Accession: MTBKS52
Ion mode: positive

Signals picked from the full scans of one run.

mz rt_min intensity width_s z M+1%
102.087 0.05 1.2e1 7 - -
128.952 0.06 3.6e1 11 - -
154.998 0.10 1.1e1 10 - -
112.954 0.13 9.1e0 8 - -
117.935 0.18 2.5e1 15 - -
114.973 0.18 1.1e1 5 - -
107.952 0.19 1.0e1 5 - -
143.959 0.21 2.3e1 12 - -
142.960 0.21 1.4e1 3 - -
155.004 0.25 1.0e1 5 - -
156.969 0.25 8.1e0 8 - -
145.931 0.26 3.4e1 10 - -
128.950 0.27 3.4e1 4 1 12
128.955 0.30 3.4e1 5 - -
112.954 0.30 1.0e1 4 - -
130.965 0.31 4.1e1 14 - -
114.967 0.31 1.1e1 4 - -
186.954 0.33 1.7e1 3 - -
115.966 0.35 1.0e1 3 - -
145.934 0.36 2.9e1 3 - -
117.932 0.36 2.4e1 5 - -
159.964 0.36 1.2e1 7 - -
143.962 0.37 1.7e1 5 - -
139.962 0.37 8.1e0 3 - -
145.930 0.42 3.0e1 7 - -
107.951 0.46 1.3e1 8 - -
114.965 0.46 1.1e1 3 - -
117.937 0.47 2.6e1 7 - -
102.089 0.48 1.9e1 15 - -
118.944 0.50 1.4e1 6 - -
114.973 0.51 1.1e1 5 - -
128.952 0.52 3.2e1 20 - -
117.935 0.55 2.4e1 4 - -
102.093 0.55 1.4e1 5 - -
186.957 0.59 2.3e1 8 - -
118.941 0.62 1.5e1 5 - -
107.954 0.62 1.0e1 5 - -
130.966 0.63 2.8e1 10 - -
195.916 0.63 8.9e0 5 - -
135.940 0.63 1.3e1 5 - -
145.936 0.64 2.6e1 8 - -
139.960 0.64 1.1e1 6 - -
155.004 0.65 1.2e1 7 - -
112.110 0.66 1.4e1 2 - -
123.042 0.69 4.5e1 5 - -
300.903 0.70 5.9e1 4 - -
450.902 0.70 4.5e1 3 - -
452.902 0.70 4.4e1 4 - -
105.004 0.70 3.6e1 4 - -
681.828 0.70 2.4e1 4 - -
358.850 0.70 1.8e1 3 - -
913.788 0.70 1.3e1 3 - -
556.860 0.71 6.2e1 3 - -
610.876 0.71 5.9e1 3 - -
558.834 0.71 5.2e1 4 - -
615.847 0.71 4.8e1 3 - -
110.263 0.71 4.8e1 4 - -
786.800 0.71 4.1e1 2 - -
298.939 0.71 4.1e1 4 - -
499.883 0.71 3.3e1 3 - -
244.017 0.71 3.1e1 4 - -
241.999 0.71 3.0e1 5 - -
753.847 0.71 2.9e1 4 - -
512.808 0.71 2.8e1 3 - -
272.951 0.71 2.8e1 4 - -
583.882 0.71 2.7e1 4 - -
233.923 0.71 2.7e1 4 - -
130.015 0.71 2.5e1 3 - -
698.856 0.71 2.4e1 3 - -
699.861 0.71 1.8e1 2 - -
941.783 0.71 1.4e1 2 - -
703.777 0.72 5.9e1 3 - -
411.917 0.72 5.7e1 3 - -
170.067 0.72 4.4e1 4 - -
496.908 0.72 3.8e1 3 - -
273.972 0.72 3.7e1 2 - -
482.856 0.72 3.4e1 3 - -
475.771 0.72 3.3e1 3 - -
900.782 0.72 3.0e1 3 - -
127.025 0.72 3.0e1 3 - -
110.308 0.72 2.6e1 3 - -
470.906 0.72 1.9e1 3 - -
132.998 0.73 4.1e1 4 - -
483.854 0.73 3.9e1 3 - -
759.814 0.73 2.3e1 3 - -
587.804 0.73 2.1e1 4 - -
141.963 0.74 5.5e1 4 - -
117.946 0.74 5.2e1 4 - -
267.924 0.74 1.4e1 3 - -
190.910 0.78 4.9e1 2 - -
133.061 0.83 6.1e1 3 - -
176.889 0.84 3.1e1 6 - -
116.036 0.84 2.9e1 3 - -
120.065 0.85 6.2e1 3 - -
131.054 0.85 4.7e1 2 - -
252.973 0.86 5.8e1 3 - -
203.054 0.87 2.1e1 4 - -
563.228 0.89 5.0e1 3 - -
513.122 0.89 3.8e1 3 - -
370.071 0.89 2.4e1 3 - -
462.184 0.93 5.1e1 4 - -
324.060 0.93 4.6e1 4 - -
366.104 0.93 4.4e1 6 - -
1227.362 0.94 6.3e1 2 - -
204.085 0.94 3.7e1 3 - -
697.210 0.94 3.6e1 4 - -
448.161 0.95 5.5e1 5 - -
364.072 0.95 4.7e1 4 - -
112.049 0.95 3.6e1 2 - -
115.041 0.95 3.5e1 4 - -
515.130 0.95 2.6e1 6 - -
541.129 0.96 5.9e1 3 - -
696.721 0.96 5.0e1 3 - -
713.185 0.96 4.4e1 4 - -
133.058 0.96 4.3e1 9 - -
1080.264 0.96 4.1e1 3 - -
475.179 0.96 4.0e1 4 - -
726.205 0.96 3.1e1 3 - -
106.049 0.96 2.4e1 5 - -
134.043 0.96 5.6e1 9 - -
414.042 0.96 3.7e1 4 - -
175.117 0.96 3.0e1 4 - -
370.078 0.96 2.3e1 3 - -
1201.217 0.97 4.6e1 4 - -
776.105 0.97 4.4e1 5 - -
1545.370 0.97 1.4e1 3 - -
396.035 0.98 5.9e1 8 - -
799.122 0.98 4.3e1 4 - -
1239.187 0.98 3.3e1 3 - -
1141.219 0.98 2.2e1 4 - -
553.054 0.99 4.3e1 4 - -
805.173 0.99 4.2e1 4 - -
837.129 0.99 3.7e1 3 - -
519.002 0.99 3.4e1 5 - -
861.104 0.99 2.7e1 4 - -
433.012 0.99 2.4e1 5 - -
463.058 1.00 3.1e1 4 - -
874.065 1.00 2.5e1 2 - -
1033.024 1.01 1.1e1 4 - -
219.026 1.01 1.9e1 6 - -
494.017 1.02 2.4e1 5 - -
495.010 1.03 2.9e1 8 - -
397.027 1.03 2.1e1 3 - -
369.014 1.03 1.4e1 5 - -
101.023 1.04 9.1e0 4 - -
230.992 1.05 2.4e1 7 - -
115.038 1.06 2.0e1 3 - -
171.021 1.06 8.1e0 4 - -
185.010 1.07 5.5e1 7 - -
143.036 1.07 1.8e1 6 - -
105.107 1.07 1.3e1 7 - -
433.022 1.07 1.2e1 5 - -
205.951 1.08 2.8e1 7 - -
497.025 1.08 1.1e1 4 - -
393.992 1.09 2.2e1 2 - -
277.971 1.12 6.0e1 5 - -
306.006 1.12 1.8e1 3 - -
286.920 1.12 1.1e1 2 - -
222.937 1.12 1.0e1 3 - -
147.079 1.12 4.7e1 5 - -
531.052 1.12 1.4e1 5 - -
105.111 1.12 1.0e1 4 - -
189.035 1.13 1.7e1 3 - -
391.991 1.13 1.1e1 4 - -
143.959 1.13 9.1e0 8 - -
363.000 1.14 4.7e1 3 - -
115.038 1.14 2.8e1 9 - -
139.037 1.14 2.8e1 4 - -
364.020 1.14 1.7e1 3 - -
349.076 1.14 1.1e1 5 - -
304.135 1.15 8.2e0 6 - -
325.044 1.16 4.7e1 3 - -
102.092 1.16 1.1e1 9 - -
259.960 1.16 1.0e1 4 - -
157.014 1.17 2.7e1 7 - -
134.044 1.18 2.1e1 4 - -
113.966 1.18 2.3e1 5 - -
110.010 1.18 8.1e0 5 - -
185.002 1.19 1.6e1 5 - -
169.011 1.19 1.1e1 3 - -
138.053 1.19 8.1e0 5 - -
219.090 1.21 1.4e1 6 - -
259.965 1.21 1.2e1 6 - -
147.077 1.22 2.3e1 5 - -
141.958 1.23 3.4e1 12 - -
128.954 1.23 1.5e1 8 - -
102.090 1.24 1.1e1 5 - -
275.987 1.25 3.7e1 4 - -
152.055 1.26 5.2e1 2 - -
189.037 1.26 1.7e1 6 - -
130.967 1.26 1.3e1 5 - -
113.027 1.26 1.0e1 3 - -
157.010 1.27 2.4e1 9 - -
136.059 1.27 2.1e1 4 - -
460.203 1.28 6.3e1 3 - -
112.050 1.29 3.5e1 2 - -
439.010 1.29 1.3e1 4 - -
114.978 1.29 9.1e0 6 - -
386.025 1.30 3.3e1 4 - -
503.213 1.30 1.2e1 3 - -
129.016 1.30 1.2e1 8 - -
101.022 1.31 1.9e1 5 - -
115.040 1.32 2.6e1 7 - -
145.048 1.32 8.1e0 4 - -
124.037 1.33 4.5e1 4 - -
189.032 1.33 2.3e1 4 - -
451.041 1.34 3.6e1 3 - -
118.088 1.34 2.1e1 4 - -
322.590 1.34 1.2e1 5 - -
466.996 1.34 1.2e1 3 - -
125.022 1.35 4.1e1 4 - -
158.965 1.35 2.3e1 6 - -
102.089 1.35 1.8e1 2 - -
601.073 1.36 1.8e1 3 - -
247.046 1.36 1.4e1 4 - -
102.055 1.37 1.1e1 3 - -
603.068 1.37 8.1e0 5 - -
229.151 1.39 1.8e1 4 - -
143.957 1.39 1.0e1 6 - -
161.037 1.39 9.5e0 4 - -
433.976 1.40 1.9e1 4 - -
277.027 1.41 3.4e1 8 - -
145.013 1.41 1.2e1 5 - -
104.053 1.42 4.4e1 4 - -
128.950 1.42 1.3e1 6 - -
407.992 1.42 1.0e1 4 - -
348.073 1.44 4.8e1 4 - -
431.962 1.45 2.1e1 5 - -
463.980 1.46 3.9e1 3 - -
123.008 1.47 4.8e1 3 - -
228.046 1.47 3.6e1 3 - -
148.059 1.47 3.2e1 3 - -
187.025 1.48 4.5e1 3 - -
589.067 1.48 1.6e1 5 - -
114.029 1.48 8.9e0 3 - -
189.124 1.49 4.7e1 2 - -
391.981 1.49 3.9e1 4 - -
544.128 1.49 3.9e1 4 - -
568.136 1.49 3.8e1 2 - -
446.981 1.49 2.5e1 3 - -
451.977 1.49 2.3e1 4 - -
675.171 1.49 1.8e1 2 - -
215.017 1.50 6.0e1 3 - -
406.147 1.50 5.6e1 4 - -
322.587 1.50 3.9e1 5 2 65
436.985 1.50 2.6e1 3 - -
277.032 1.50 3.2e1 4 - -
140.007 1.50 3.2e1 4 - -
514.116 1.50 1.5e1 5 - -
210.061 1.50 1.4e1 4 - -
102.092 1.50 1.4e1 4 - -
116.072 1.51 1.5e1 5 - -
423.012 1.51 1.4e1 4 - -
348.067 1.52 4.9e1 5 - -
278.567 1.52 2.6e1 3 - -
175.109 1.52 2.1e1 4 - -
291.958 1.54 2.9e1 4 - -
202.959 1.56 1.0e1 4 - -
332.145 1.57 1.5e1 4 - -
170.080 1.60 2.7e1 3 - -
287.969 1.60 1.1e1 4 - -
228.970 1.61 4.7e1 3 - -
113.963 1.61 3.0e1 12 - -
397.041 1.64 8.1e0 5 - -
115.039 1.65 8.1e0 4 - -
182.079 1.66 2.9e1 6 - -
556.126 1.66 1.0e1 3 - -
385.079 1.67 1.2e1 5 - -
121.063 1.68 3.6e1 5 - -
127.035 1.69 1.7e1 5 - -
381.072 1.69 1.4e1 5 - -
427.088 1.69 1.2e1 3 - -
207.055 1.69 8.1e0 3 - -
139.003 1.70 2.1e1 4 - -
143.031 1.70 9.1e0 5 - -
278.567 1.71 3.5e1 10 - -
117.935 1.71 1.3e1 8 - -
143.959 1.72 1.7e1 8 - -
129.017 1.74 8.8e0 5 - -
172.057 1.75 9.2e0 6 - -
115.043 1.75 8.5e0 3 - -
135.940 1.75 8.1e0 8 - -
427.094 1.76 1.8e1 4 - -
104.108 1.76 1.2e1 11 - -
140.998 1.76 8.1e0 3 - -
128.025 1.77 8.1e0 4 - -
141.960 1.78 5.8e1 17 - -
102.089 1.78 1.6e1 12 - -
117.932 1.78 1.4e1 4 - -
349.049 1.78 1.1e1 3 - -
158.001 1.79 1.0e1 3 - -
514.119 1.80 5.6e1 10 - -
385.079 1.80 3.2e1 6 - -
360.139 1.80 1.1e1 3 - -
143.032 1.81 9.1e0 3 - -
115.038 1.83 1.3e1 6 - -
334.145 1.83 1.0e1 4 - -
283.128 1.84 1.9e1 3 - -
229.155 1.85 5.6e1 6 - -
666.062 1.87 5.6e1 3 - -
538.126 1.87 3.9e1 3 - -
667.082 1.87 3.0e1 4 - -
298.564 1.88 2.8e1 3 - -
269.566 1.88 1.9e1 4 - -
290.980 1.89 5.2e1 3 - -
189.957 1.89 4.6e1 3 - -
247.131 1.90 3.9e1 3 - -
260.160 1.90 3.5e1 2 - -
230.155 1.90 1.1e1 6 - -
229.151 1.91 3.3e1 4 - -
169.011 1.93 5.4e1 4 - -
636.065 1.94 1.5e1 4 - -
112.051 1.94 8.1e0 4 - -
128.953 1.94 2.3e1 6 - -
114.966 1.94 8.1e0 8 - -
260.162 1.97 4.2e1 3 - -
102.093 1.97 1.3e1 6 - -
111.016 1.97 8.1e0 5 - -
137.063 1.98 3.6e1 3 - -
121.068 1.98 3.0e1 4 - -
113.963 1.99 3.7e1 12 - -
219.130 1.99 2.9e1 3 - -
307.082 2.00 2.9e1 5 - -
175.116 2.00 9.7e0 6 - -
128.952 2.01 3.3e1 4 - -
116.069 2.02 2.7e1 4 - -
130.966 2.06 2.8e1 3 - -
129.051 2.06 9.1e0 3 - -
322.080 2.07 1.9e1 3 - -
129.103 2.08 8.1e0 4 - -
184.061 2.11 2.5e1 3 - -
153.019 2.11 1.9e1 4 - -
158.002 2.11 1.2e1 7 - -
322.583 2.11 8.1e0 4 - -
385.989 2.12 1.5e1 4 - -
171.028 2.13 3.1e1 3 - -
102.092 2.14 1.6e1 10 - -
130.968 2.16 3.0e1 7 - -
384.013 2.16 1.8e1 3 - -
111.021 2.16 1.5e1 5 - -
186.951 2.16 1.7e1 5 - -
143.040 2.16 9.1e0 4 - -
130.047 2.16 8.1e0 6 - -
574.131 2.18 2.4e1 4 - -
145.047 2.18 1.2e1 2 - -
481.109 2.20 3.2e1 4 - -
208.067 2.20 9.1e0 3 - -
113.965 2.21 4.9e1 14 - -
114.971 2.21 1.2e1 4 - -
102.088 2.25 1.3e1 5 - -
220.029 2.25 8.9e0 4 - -
206.104 2.26 2.6e1 3 - -
137.057 2.26 1.0e1 4 - -
203.138 2.27 5.1e1 2 - -
296.125 2.27 2.3e1 2 - -
151.099 2.27 2.3e1 3 - -
209.041 2.28 3.0e1 2 - -
145.929 2.28 1.3e1 3 - -
113.962 2.30 4.8e1 13 - -
638.191 2.30 1.7e1 3 - -
141.054 2.30 1.7e1 3 - -
120.082 2.30 1.1e1 3 - -
325.095 2.31 8.1e0 4 - -
154.998 2.32 1.3e1 8 - -
115.962 2.32 1.3e1 9 - -
111.023 2.33 1.7e1 6 - -
128.952 2.33 3.8e1 15 - -
283.124 2.34 3.6e1 4 - -
314.190 2.37 1.6e1 4 - -
120.078 2.38 1.2e1 4 - -
111.978 2.39 9.1e0 6 - -
179.054 2.42 1.4e1 5 - -
102.092 2.43 2.0e1 17 - -
120.081 2.43 1.5e1 5 - -
187.059 2.44 2.7e1 2 - -
169.053 2.45 3.8e1 5 - -
281.114 2.45 1.8e1 2 - -
114.972 2.47 1.2e1 5 - -
348.179 2.47 9.1e0 5 - -
116.071 2.49 1.1e1 3 - -
130.045 2.51 8.1e0 3 - -
158.004 2.52 1.4e1 7 - -
434.156 2.56 3.3e1 6 - -
113.964 2.58 5.8e1 45 - -
395.135 2.58 2.0e1 2 - -
137.059 2.60 2.7e1 3 - -
288.198 2.60 1.6e1 3 - -
338.103 2.60 2.2e1 7 - -
182.083 2.60 9.0e0 4 - -
375.190 2.60 8.9e0 3 - -
130.966 2.63 4.4e1 36 - -
252.079 2.64 3.0e1 3 - -
200.142 2.64 9.1e0 3 - -
157.132 2.65 1.1e1 4 - -
203.140 2.66 5.3e1 3 - -
261.041 2.66 2.4e1 3 - -
102.090 2.66 1.7e1 3 - -
114.968 2.66 1.1e1 6 - -
251.072 2.67 3.0e1 3 - -
143.957 2.68 9.1e0 4 - -
